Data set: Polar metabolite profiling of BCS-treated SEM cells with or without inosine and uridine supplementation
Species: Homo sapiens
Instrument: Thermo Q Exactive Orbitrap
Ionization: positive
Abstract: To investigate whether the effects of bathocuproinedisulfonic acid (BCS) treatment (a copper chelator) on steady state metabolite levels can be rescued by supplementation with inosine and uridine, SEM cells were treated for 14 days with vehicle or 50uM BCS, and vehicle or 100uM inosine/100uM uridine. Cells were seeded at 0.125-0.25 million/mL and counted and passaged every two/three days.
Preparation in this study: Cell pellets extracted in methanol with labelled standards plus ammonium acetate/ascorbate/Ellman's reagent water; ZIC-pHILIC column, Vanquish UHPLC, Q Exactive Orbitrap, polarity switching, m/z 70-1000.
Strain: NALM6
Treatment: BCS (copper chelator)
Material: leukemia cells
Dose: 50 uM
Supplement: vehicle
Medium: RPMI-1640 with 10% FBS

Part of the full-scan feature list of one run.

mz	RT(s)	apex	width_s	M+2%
198.043	311	1.2e5	28	-
602.001	311	1.2e5	16	-
838.627	311	1.0e5	22	-
261.130	311	9.3e4	12	-
364.989	312	4.1e5	52	-
120.061	312	1.9e5	17	-
119.085	312	1.7e5	9	-
121.062	312	1.5e5	40	-
155.045	312	1.3e5	23	-
512.416	312	9.8e4	29	-
217.071	313	1.1e5	36	-
242.284	313	6.5e4	9	-
122.070	314	2.1e5	43	-
350.326	314	1.4e5	84	-
90.547	314	1.3e5	5	-
621.439	314	1.0e5	16	-
225.087	314	8.6e4	22	-
103.051	314	7.6e4	6	-
199.144	314	7.2e4	8	-
517.041	315	3.9e5	37	-
173.056	315	3.5e5	33	-
203.175	315	1.9e5	18	-
120.061	315	1.9e5	12	-
120.030	315	1.4e5	14	-
548.504	315	1.2e5	39	-
196.060	315	1.2e5	33	-
420.319	315	1.2e5	56	-
424.363	315	1.1e5	54	-
287.087	315	1.1e5	7	-
337.031	315	9.9e4	23	-
124.063	315	8.5e4	16	-
518.033	316	1.8e5	35	-
168.065	316	1.1e5	61	-
413.968	316	9.7e4	9	-
152.034	316	9.6e4	20	-
814.686	316	9.3e4	16	-
136.022	318	2.5e5	174	-
498.027	318	2.1e5	31	-
113.023	318	1.3e5	32	-
163.112	318	8.2e4	12	-
162.112	318	8.2e4	10	-
521.083	319	2.2e5	22	-
576.004	319	1.6e5	29	-
209.153	319	1.6e5	70	-
175.148	319	9.4e4	29	-
237.196	320	4.7e5	54	-
134.081	320	2.4e5	25	-
305.102	320	2.0e5	18	-
250.109	320	1.8e5	17	-
292.113	320	1.7e5	28	-
813.972	320	1.3e5	8	-
371.315	320	1.3e5	52	-
149.060	320	1.3e5	29	-
318.129	320	1.2e5	20	-
370.279	320	9.3e4	22	-
277.199	320	8.1e4	10	-
129.102	321	5.0e5	32	-
102.051	321	2.4e5	8	-
144.138	321	2.4e5	60	-
650.467	321	1.6e5	59	-
380.984	321	1.1e5	40	-
130.164	321	8.8e4	10	-
447.346	321	8.5e4	12	-
290.058	321	7.6e4	9	-
290.240	321	7.5e4	21	-
306.098	322	9.3e5	16	-
84.508	322	2.0e5	23	-
461.207	322	1.0e5	45	-
212.055	322	1.0e5	13	-
720.587	322	9.0e4	17	-
147.092	322	8.2e4	28	-
158.117	323	2.1e5	23	-
174.128	323	1.3e5	28	-
180.032	323	9.7e4	7	-
216.196	323	8.4e4	5	-
141.066	325	6.7e5	27	-
549.013	325	2.1e5	38	-
102.082	325	1.8e5	15	-
120.100	325	1.4e5	22	-
251.046	325	1.2e5	53	-
408.113	325	1.2e5	22	-
501.002	325	9.7e4	13	-
396.198	325	8.7e4	6	-
159.076	326	5.5e5	23	-
120.069	326	2.9e5	29	-
120.061	326	2.6e5	33	-
288.088	326	2.1e5	18	-
102.027	326	2.1e5	22	-
425.287	326	2.0e5	93	-
120.030	326	1.7e5	21	-
90.547	326	1.3e5	12	-
103.039	327	1.1e5	33	-
290.268	327	1.1e5	62	-
403.118	327	9.7e4	25	-
160.097	327	8.4e4	30	-
72.044	328	8.3e5	40	-
148.097	328	5.2e5	31	-
214.071	328	5.0e5	35	-
144.175	328	1.5e5	48	-
126.055	328	1.3e5	53	-
502.243	328	1.1e5	22	-
752.513	328	9.3e4	16	-
353.324	328	9.0e4	32	-
447.346	328	8.0e4	7	-
548.010	329	7.5e5	40	-
119.081	329	7.4e5	38	-
125.090	329	2.5e5	8	-
81.045	329	1.8e5	107	-
370.331	329	7.6e4	9	-
320.078	330	4.2e5	46	-
120.101	330	1.6e5	17	-
129.066	330	1.2e5	36	-
240.152	331	9.0e4	12	-
274.274	331	7.9e4	8	-
74.060	333	4.0e5	38	-
218.102	333	1.1e5	16	-
120.071	333	1.0e5	28	-
187.071	333	1.0e5	16	-
368.424	333	9.6e4	15	-
719.576	333	8.8e4	12	-
354.151	333	8.1e4	14	-
221.121	333	6.8e4	8	-
130.086	334	6.2e5	23	-
104.070	334	5.5e5	28	-
102.082	334	2.5e5	13	-
319.081	334	1.3e5	38	-
382.134	334	1.2e5	23	-
248.076	334	1.2e5	32	-
396.198	334	1.2e5	30	-
537.192	334	8.5e4	15	-
477.950	334	8.1e4	17	-
702.537	334	7.7e4	25	-
266.087	334	6.8e4	10	-
550.006	335	1.3e5	31	-
280.162	335	7.7e4	22	-
90.055	336	7.2e5	32	-
205.118	336	2.6e5	39	-
102.052	336	2.1e5	6	-
119.085	336	1.5e5	32	-
90.547	336	1.4e5	13	-
146.154	336	8.6e4	17	-
175.071	336	8.6e4	13	-
123.092	336	8.1e4	9	-
294.081	337	6.9e5	15	-
102.058	337	3.6e5	13	-
146.045	337	3.2e5	21	-
338.088	337	1.7e5	20	-
85.028	337	1.4e5	47	-
302.067	337	1.4e5	23	-
197.056	337	1.3e5	24	-
233.065	337	9.9e4	18	-
200.184	337	9.6e4	39	-
276.071	338	6.1e5	14	-
240.050	338	2.7e5	10	-
155.154	338	2.0e5	14	-
258.060	338	1.9e5	24	-
293.097	338	1.8e5	12	-
142.123	338	1.5e5	38	-
161.092	338	1.3e5	28	-
159.113	340	1.9e5	48	-
194.118	340	1.6e5	69	-
211.180	340	1.1e5	28	-
118.090	340	1.1e5	8	-
127.050	340	7.8e4	13	-
210.061	341	4.1e5	24	-
185.165	341	3.0e5	12	-
102.059	341	2.9e5	10	-
103.052	341	1.8e5	32	-
220.081	341	1.0e5	27	-
118.052	341	8.5e4	9	-
337.104	341	8.3e4	9	-
138.091	341	7.1e4	15	-
118.090	342	1.4e5	6	-
152.034	342	9.3e4	9	-
294.115	342	7.9e4	20	-
182.190	343	5.0e5	20	-
156.102	343	4.7e5	21	-
123.096	343	3.1e5	17	-
546.030	343	1.4e5	20	-
322.295	343	1.3e5	67	-
514.059	343	1.1e5	16	-
102.060	343	1.1e5	15	-
150.076	343	6.6e4	7	-
116.066	344	5.5e5	6	-
368.315	344	7.8e4	7	-
102.051	345	2.1e5	48	-
818.929	345	1.4e5	52	-
795.606	345	1.0e5	8	-
118.081	346	1.8e5	16	-
188.128	346	1.4e5	74	-
84.508	346	1.2e5	17	-
222.092	346	1.0e5	8	-
287.087	346	9.5e4	18	-
354.248	346	8.5e4	17	-
183.194	346	7.7e4	10	-
305.268	346	7.5e4	9	-
216.196	348	1.0e5	9	-
152.047	348	9.5e4	32	-
155.045	348	8.8e4	27	-
419.113	348	8.6e4	8	-
